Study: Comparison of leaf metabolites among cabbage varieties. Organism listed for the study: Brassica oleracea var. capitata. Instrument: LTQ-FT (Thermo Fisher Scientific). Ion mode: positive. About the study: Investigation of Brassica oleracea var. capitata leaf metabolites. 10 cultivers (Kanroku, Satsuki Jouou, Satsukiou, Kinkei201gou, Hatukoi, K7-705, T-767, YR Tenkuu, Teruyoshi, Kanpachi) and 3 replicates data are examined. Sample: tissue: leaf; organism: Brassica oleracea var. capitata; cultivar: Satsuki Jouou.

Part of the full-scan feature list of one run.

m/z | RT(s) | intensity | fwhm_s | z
541.281 | 1999 | 3.1e4 | 62 | -
844.458 | 1999 | 7.8e3 | 13 | -
382.029 | 2002 | 2.0e4 | 9 | -
1146.752 | 2002 | 1.1e4 | 28 | -
612.288 | 2004 | 1.1e4 | 40 | -
391.284 | 2008 | 1.3e4 | 15 | -
376.021 | 2008 | 7.8e3 | 57 | -
378.039 | 2010 | 5.2e4 | 73 | -
308.000 | 2010 | 1.8e4 | 11 | -
381.035 | 2012 | 2.8e4 | 8 | -
249.206 | 2012 | 2.0e4 | 17 | -
1104.703 | 2012 | 1.1e4 | 15 | -
142.097 | 2012 | 1.1e4 | 50 | -
493.117 | 2014 | 1.4e4 | 48 | -
708.468 | 2018 | 7.3e3 | 19 | -
726.345 | 2019 | 1.2e4 | 26 | -
726.325 | 2021 | 1.7e4 | 43 | -
324.207 | 2021 | 9.4e3 | 18 | -
316.278 | 2023 | 2.2e4 | 9 | -
610.211 | 2023 | 1.4e4 | 62 | -
631.396 | 2023 | 7.3e3 | 35 | -
316.282 | 2025 | 2.3e4 | 11 | -
1123.748 | 2027 | 7.0e3 | 26 | -
610.260 | 2028 | 2.7e4 | 1252 | -
610.273 | 2028 | 1.9e4 | 9 | -
1102.620 | 2028 | 9.7e3 | 133 | -
239.211 | 2028 | 7.3e3 | 17 | -
612.207 | 2030 | 2.1e4 | 103 | -
309.997 | 2030 | 1.8e4 | 7 | -
1146.754 | 2030 | 1.1e4 | 47 | -
379.043 | 2030 | 9.2e3 | 21 | -
607.264 | 2032 | 2.6e4 | 122 | -
843.454 | 2032 | 1.3e4 | 92 | -
376.042 | 2034 | 5.3e4 | 215 | -
249.206 | 2034 | 1.6e4 | 16 | -
391.284 | 2034 | 8.4e3 | 13 | -
812.421 | 2036 | 1.2e4 | 30 | -
541.616 | 2036 | 8.0e3 | 19 | -
315.093 | 2040 | 1.6e4 | 52 | -
223.560 | 2040 | 1.2e4 | 47 | -
